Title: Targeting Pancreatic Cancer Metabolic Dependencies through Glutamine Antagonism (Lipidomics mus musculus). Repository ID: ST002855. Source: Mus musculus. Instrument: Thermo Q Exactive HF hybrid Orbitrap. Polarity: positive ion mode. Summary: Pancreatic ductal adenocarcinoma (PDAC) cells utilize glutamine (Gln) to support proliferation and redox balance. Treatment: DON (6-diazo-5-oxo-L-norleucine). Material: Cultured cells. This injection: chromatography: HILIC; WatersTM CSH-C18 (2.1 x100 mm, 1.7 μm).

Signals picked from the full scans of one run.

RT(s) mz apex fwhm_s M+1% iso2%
1125 492.404 7.6e4 117 38 -
1125 603.534 4.7e4 7 - -
1125 534.452 4.4e4 110 - -
1125 871.811 3.3e4 7 - -
1125 403.425 1.8e4 35 - -
1125 1224.926 1.8e4 37 95 -
1125 614.179 1.4e4 37 - -
1125 634.453 1.3e4 34 - -
1125 372.100 1.2e4 30 - -
1126 845.795 1.1e5 5 63 -
1126 819.780 8.6e4 7 - -
1126 952.755 5.0e4 5 - -
1126 577.519 4.7e4 7 51 -
1126 506.420 3.1e4 130 - -
1126 535.508 2.6e4 7 - -
1126 551.503 2.2e4 7 - -
1126 374.326 2.1e4 108 - -
1126 756.279 2.0e4 42 - -
1126 1076.916 1.8e4 34 - -
1126 356.291 1.7e4 125 - -
1126 1092.923 1.5e4 39 - -
1126 361.234 1.4e4 16 - -
1126 848.291 1.3e4 17 - -
1128 851.818 1.4e5 5 57 -
1128 591.572 3.9e4 5 35 -
1128 755.282 2.3e4 65 - -
1128 529.392 1.7e4 96 - -
1128 964.868 1.6e4 13 - -
1129 914.854 1.2e5 11 58 -
1129 371.162 5.2e4 56 - -
1129 955.880 4.8e4 11 58 -
1129 399.290 2.3e4 68 - -
1129 919.809 2.1e4 11 73 -
1129 393.839 2.1e4 53 - -
1129 382.301 1.8e4 17 - -
1129 418.145 1.4e4 39 - -
1129 669.528 1.2e4 17 - -
1130 958.880 1.3e5 7 64 26
1130 353.266 5.2e4 162 - -
1130 940.869 3.4e4 12 73 -
1130 999.907 3.1e4 7 90 -
1130 963.835 2.5e4 7 77 -
1130 965.781 2.5e4 42 - -
1130 984.895 2.2e4 8 92 -
1130 981.896 1.5e4 9 - -
1132 973.891 6.1e4 5 57 -
1132 357.147 3.8e4 20 25 -
1132 937.819 3.0e4 5 82 -
1133 906.849 1.6e5 5 70 22
1133 876.838 1.3e5 8 - -
1133 947.875 4.8e4 5 70 -
1133 902.854 3.8e4 8 - -
1133 881.795 2.3e4 7 - -
1133 577.556 1.4e4 5 - -
1133 442.125 1.3e4 17 - -
1133 919.874 1.3e4 9 - -
1134 880.833 1.5e5 7 59 -
1134 850.822 1.0e5 8 - -
1134 921.860 4.3e4 5 59 -
1134 440.126 3.6e4 127 - -
1134 855.778 1.6e4 7 - -
1134 966.885 1.4e4 7 - -
1134 498.085 1.3e4 35 - -
1135 385.178 3.5e4 18 - -
1135 824.807 2.1e4 7 58 -
1135 362.899 1.9e4 37 - -
1137 1166.326 2.8e4 4 99 -
1137 1168.325 2.0e4 4 73 -
1137 478.817 1.6e4 35 - -
1137 395.836 1.5e4 16 - -
1137 783.614 1.3e4 16 - -
1138 381.297 6.2e4 183 - -
1138 960.826 5.8e4 66 71 -
1138 408.137 3.4e4 18 - -
1138 1074.913 3.2e4 48 96 -
1138 1032.866 2.6e4 53 77 36
1138 966.785 1.9e4 16 42 -
1138 946.880 1.7e4 7 - -
1138 456.140 1.6e4 16 - -
1138 505.836 1.4e4 17 - -
1139 916.870 1.5e5 7 68 -
1139 895.809 8.1e4 4 66 -
1139 957.896 5.4e4 8 67 19
1139 942.885 2.9e4 7 75 -
1139 921.825 2.8e4 5 - -
1139 873.827 1.8e4 5 - -
1139 894.849 1.6e4 8 67 -
1139 920.864 1.6e4 7 - -
1141 931.881 1.6e5 8 69 24
1141 905.865 1.3e5 8 63 20
1141 591.571 6.2e4 7 44 -
1141 597.937 5.8e4 20 23 -
1141 869.793 4.7e4 4 51 -
1141 701.621 3.5e4 4 - -
1141 563.540 3.0e4 7 38 -
1142 369.352 1.3e5 9 30 -
1142 555.890 1.2e5 5 18 -
1142 696.666 7.2e4 9 53 -
1142 533.885 5.2e4 7 - -
1142 535.884 4.0e4 5 - -
1142 537.916 3.1e4 5 - -
1142 578.906 3.1e4 5 - -
1142 593.942 2.7e4 23 - -
1142 553.894 2.6e4 4 - -
1142 593.906 2.6e4 4 - -
1142 565.556 2.4e4 7 - -
1142 480.866 2.2e4 4 - -
1142 737.693 2.1e4 8 37 -
1142 554.906 1.8e4 5 - -
1142 359.315 1.8e4 43 - -
1142 879.850 1.8e4 5 50 -
1142 847.811 1.2e4 7 - -
1145 974.948 6.1e4 9 64 24
1145 948.933 5.8e4 7 65 23
1145 960.933 5.4e4 9 69 20
1145 934.917 5.3e4 7 65 25
1145 1000.965 1.5e4 9 81 -
1145 986.948 1.4e4 9 79 -
1146 355.264 2.2e4 23 - -
1146 397.311 1.4e4 7 - -
1146 469.351 1.3e4 7 - -
1146 944.904 1.2e4 8 80 -
1147 918.884 4.8e4 15 62 20
1147 1202.337 2.5e4 12 229 -
1147 724.698 1.8e4 9 52 -
1149 893.875 3.0e4 8 29 -
1149 416.374 2.9e4 19 29 -
1149 356.244 2.6e4 12 - -
1149 448.292 2.2e4 9 25 -
1150 406.281 5.0e4 11 20 -
1150 593.944 4.4e4 7 28 -
1150 593.907 4.0e4 7 36 -
1150 436.343 3.2e4 8 32 -
1150 352.249 1.4e4 9 - -
1150 373.270 1.4e4 4 - -
1150 448.364 1.4e4 9 - -
1150 579.928 1.4e4 8 - -
1150 359.255 1.2e4 4 - -
1151 533.886 1.6e5 9 22 -
1151 466.852 4.6e4 7 - -
1151 480.867 3.6e4 5 - -
1151 531.891 2.7e4 9 - -
1151 551.897 2.3e4 9 20 -
1151 494.883 1.9e4 8 - -
1151 492.883 1.7e4 8 - -
1151 482.863 1.6e4 7 - -
1151 579.891 1.6e4 7 - -
1151 551.914 1.3e4 8 - -
1151 476.872 1.2e4 11 - -
1151 474.872 1.2e4 7 - -
1153 522.881 1.1e5 5 - -
1153 523.865 5.5e4 8 15 -
1153 519.870 3.8e4 8 20 27
1153 536.897 3.6e4 7 - -
1153 505.854 3.0e4 8 - -
1153 452.836 2.9e4 7 - -
1153 565.912 2.0e4 7 - -
1153 469.862 1.3e4 7 - -
1153 526.876 1.2e4 5 - -
1153 564.928 1.2e4 7 - -
1154 432.883 8.0e4 11 - -
1154 554.907 6.7e4 7 17 -
1154 416.911 3.6e4 5 - -
1154 540.891 3.6e4 7 - -
1154 541.875 2.8e4 11 - -
1154 354.941 2.0e4 5 - -
1154 473.910 1.9e4 7 - -
1154 459.894 1.6e4 9 - -
1154 552.912 1.3e4 7 - -
1154 527.859 1.2e4 8 - -
1154 444.405 1.2e4 39 - -
1154 509.849 1.2e4 9 - -
1155 418.867 5.0e4 15 - -
1155 478.265 4.8e4 27 24 -
1155 382.317 3.0e4 27 21 -
1155 403.880 1.4e4 13 - -
1155 434.884 1.3e4 7 - -
1155 578.814 1.2e4 13 - -
1158 389.864 2.4e4 13 - -
1158 360.991 1.7e4 16 - -
1158 356.975 1.7e4 16 - -
1158 378.942 1.6e4 21 - -
1158 408.012 1.5e4 17 - -
1160 370.913 5.2e4 16 - -
1160 375.007 5.1e4 16 - -
1160 437.864 2.3e4 12 - -
1160 463.910 2.2e4 19 - -
1160 375.849 2.0e4 12 - -
1160 360.954 1.7e4 11 - -
1160 391.036 1.3e4 13 - -
1160 429.963 1.3e4 13 - -
1160 392.957 1.2e4 21 - -
1161 434.876 1.2e5 12 12 57
1161 565.819 9.9e4 11 17 31
1161 356.897 8.3e4 13 - -
1161 423.848 8.2e4 12 25 -
1161 566.754 6.8e4 9 19 42
1161 381.801 5.5e4 11 - -
1161 392.993 5.4e4 15 - -
1161 374.970 4.9e4 12 - -
1161 446.897 4.8e4 19 - -
1161 377.842 4.5e4 13 - -
1161 391.858 4.3e4 13 33 36
1161 476.743 3.2e4 8 37 -
1161 563.824 3.1e4 11 44 -
1161 582.786 3.0e4 11 - -
1161 549.809 2.9e4 11 34 -
1161 523.736 2.6e4 11 - -
1161 433.843 2.4e4 12 - -
1161 380.814 2.4e4 11 - -
1161 452.887 2.3e4 15 - -
1161 359.842 2.3e4 12 - -
1161 375.810 2.3e4 12 - -
1161 377.021 2.3e4 11 - -
1161 516.843 2.2e4 11 - -
1161 404.851 2.2e4 13 - -
1161 422.824 2.1e4 9 - -
1161 438.871 1.9e4 13 - -
1161 364.998 1.9e4 13 - -
1161 509.757 1.8e4 8 - -
1161 452.850 1.7e4 11 - -
1161 436.855 1.6e4 12 - -
1161 509.793 1.6e4 11 - -
1161 539.752 1.6e4 8 - -
1161 563.788 1.6e4 9 - -
1161 564.759 1.5e4 11 - -
1161 530.859 1.5e4 13 - -
1161 363.827 1.5e4 12 - -
1161 415.947 1.5e4 13 - -
1161 522.765 1.4e4 9 - -
1161 404.817 1.4e4 13 - -
1161 495.906 1.4e4 11 - -
1161 487.840 1.4e4 12 - -
1161 490.902 1.4e4 9 - -
1161 448.840 1.3e4 12 - -
1161 454.851 1.3e4 12 - -
1161 489.882 1.3e4 15 - -
1161 473.824 1.2e4 12 - -
1161 378.006 1.2e4 11 - -
1161 362.983 1.2e4 15 - -
1161 668.731 1.2e4 11 - -
1162 377.806 1.4e5 11 6 28
1162 358.844 1.4e5 11 - -
1162 437.056 1.4e5 7 18 11
1162 408.845 1.2e5 12 - -
1162 395.816 1.0e5 11 - -
1162 478.738 1.0e5 8 13 27
1162 551.804 9.9e4 11 16 33
1162 451.071 9.6e4 7 20 15
1162 448.856 9.5e4 11 13 37
1162 420.861 8.9e4 11 12 91
1162 434.840 8.6e4 9 12 39
1162 394.830 8.0e4 11 - -
1162 450.835 7.5e4 12 - -
1162 492.918 7.4e4 8 17 42
1162 506.934 6.9e4 8 16 43
1162 537.788 6.4e4 11 - -
1162 580.770 6.3e4 9 22 45
1162 565.783 6.1e4 8 17 39
1162 436.819 6.1e4 12 15 28
1162 462.871 5.8e4 12 - -
1162 464.923 5.5e4 8 - -
1162 464.850 5.3e4 12 - -
1162 490.759 5.2e4 9 - -
1162 504.774 5.1e4 9 - -
1162 450.907 5.0e4 8 - -
1162 373.999 5.0e4 8 - -
1162 363.790 4.8e4 11 - -
1162 389.826 4.7e4 11 - -
1162 406.881 4.4e4 12 - -
1162 478.902 4.3e4 9 - -
1162 432.848 4.3e4 12 - -
1162 359.983 4.3e4 8 - -
1162 364.962 4.2e4 12 - -
1162 579.799 4.1e4 9 - -
1162 550.996 4.1e4 5 - -
1162 423.040 3.9e4 7 - -
1162 537.752 3.8e4 9 - -
1162 464.887 3.7e4 11 - -
1162 594.786 3.7e4 11 25 48
1162 420.824 3.6e4 8 - -
1162 520.949 3.6e4 8 - -
1162 410.841 3.6e4 12 - -
1162 550.832 3.5e4 7 - -
1162 552.739 3.5e4 8 40 37
1162 596.801 3.4e4 12 - -
1162 418.833 3.4e4 12 - -
1162 564.848 3.4e4 8 - -
1162 380.850 3.3e4 12 - -
1162 523.772 3.2e4 11 41 28
1162 534.801 3.1e4 11 - -
1162 364.835 3.1e4 11 - -
1162 396.825 3.0e4 11 - -
1162 478.939 3.0e4 9 - -
1162 378.978 2.8e4 15 - -
1162 391.050 2.8e4 7 - -
1162 505.773 2.8e4 11 - -
1162 491.757 2.8e4 11 - -
1162 565.012 2.8e4 5 - -
1162 480.903 2.8e4 8 - -
1162 595.830 2.7e4 7 - -
1162 350.983 2.6e4 9 - -
1162 377.970 2.6e4 8 - -
1162 435.296 2.6e4 13 - -
1162 447.858 2.6e4 13 34 48
1162 464.722 2.5e4 8 - -
1162 350.819 2.4e4 9 - -
1162 464.872 2.4e4 13 - -
1162 388.949 2.4e4 12 - -
1162 581.814 2.3e4 8 - -
1162 502.827 2.3e4 11 - -
1162 454.830 2.2e4 12 - -
1162 363.005 2.2e4 9 - -
1162 553.768 2.2e4 11 - -
1162 496.749 2.2e4 9 - -
1162 436.891 2.1e4 7 - -
1162 392.022 2.1e4 9 - -
1162 510.765 2.1e4 9 - -
1162 609.846 2.0e4 7 - -
1162 492.954 1.9e4 9 - -
1162 536.817 1.9e4 9 - -
1162 533.780 1.9e4 11 - -
1162 623.861 1.8e4 7 - -
1162 421.025 1.8e4 8 - -
1162 535.793 1.8e4 9 - -
1162 519.788 1.7e4 12 - -
1162 414.975 1.7e4 11 - -
1162 578.775 1.7e4 11 52 -
1162 652.700 1.7e4 8 - -
1162 423.004 1.7e4 9 - -
1162 577.840 1.6e4 12 - -
1162 376.855 1.6e4 8 - -
1162 350.946 1.6e4 12 - -
1162 490.923 1.6e4 9 - -
1162 406.839 1.6e4 9 - -
1162 509.721 1.6e4 11 - -
1162 624.705 1.6e4 7 - -
1162 491.921 1.5e4 7 - -
1162 666.715 1.5e4 8 - -
1162 610.690 1.5e4 7 - -
1162 459.809 1.5e4 12 - -
1162 596.765 1.4e4 8 - -
1162 509.921 1.4e4 8 - -
1162 388.014 1.4e4 8 - -
1162 512.765 1.4e4 11 - -
1162 495.742 1.4e4 8 - -
1162 594.822 1.4e4 13 - -
1162 508.749 1.3e4 8 - -
1162 598.765 1.3e4 11 - -
1162 609.681 1.3e4 7 - -
1162 406.037 1.3e4 9 - -
1162 438.835 1.3e4 12 - -
1162 387.006 1.2e4 8 - -
1162 547.796 1.2e4 12 - -
1162 449.872 1.2e4 9 - -
1162 536.802 1.2e4 11 - -
1162 697.697 1.2e4 7 - -
1162 399.871 1.2e4 11 - -
1162 519.765 1.2e4 9 - -
1162 623.697 1.2e4 8 - -
1162 610.781 1.2e4 8 - -
1162 400.959 1.2e4 7 - -
1162 582.750 1.2e4 11 - -
1162 592.843 1.2e4 5 - -
1162 426.856 1.2e4 12 - -
1163 409.832 1.2e5 11 6 25
1163 520.785 9.3e4 11 17 44
1163 351.147 7.5e4 7 - -
1163 378.850 6.5e4 11 - -
1163 551.767 6.2e4 8 - -
1163 403.842 5.1e4 12 - -
1163 579.835 5.1e4 12 18 30
1163 406.001 4.4e4 9 - -
1163 391.985 3.9e4 9 - -
1163 364.926 3.8e4 13 - -
1163 422.803 3.5e4 11 41 -
1163 536.981 3.5e4 7 - -
1163 450.871 2.9e4 12 - -
1163 476.887 2.6e4 9 - -
1163 610.817 2.6e4 12 - -
1163 392.830 2.6e4 11 27 -
1163 518.790 2.5e4 9 - -
1163 506.970 2.4e4 9 - -
1163 465.087 2.3e4 5 - -
1163 390.824 2.1e4 13 - -
1163 539.789 2.1e4 11 - -
1163 440.814 2.1e4 12 - -
1163 578.863 2.0e4 8 - -
1163 549.772 1.9e4 8 - -
1163 468.846 1.9e4 12 - -
1163 353.147 1.9e4 5 - -
1163 379.014 1.6e4 15 - -
1163 593.815 1.6e4 9 - -
1163 440.806 1.5e4 11 - -
1163 581.800 1.5e4 9 - -
1163 624.833 1.5e4 11 - -
1163 504.938 1.5e4 7 - -
1163 374.934 1.5e4 11 - -
1163 368.830 1.5e4 11 - -
1163 522.965 1.5e4 5 - -
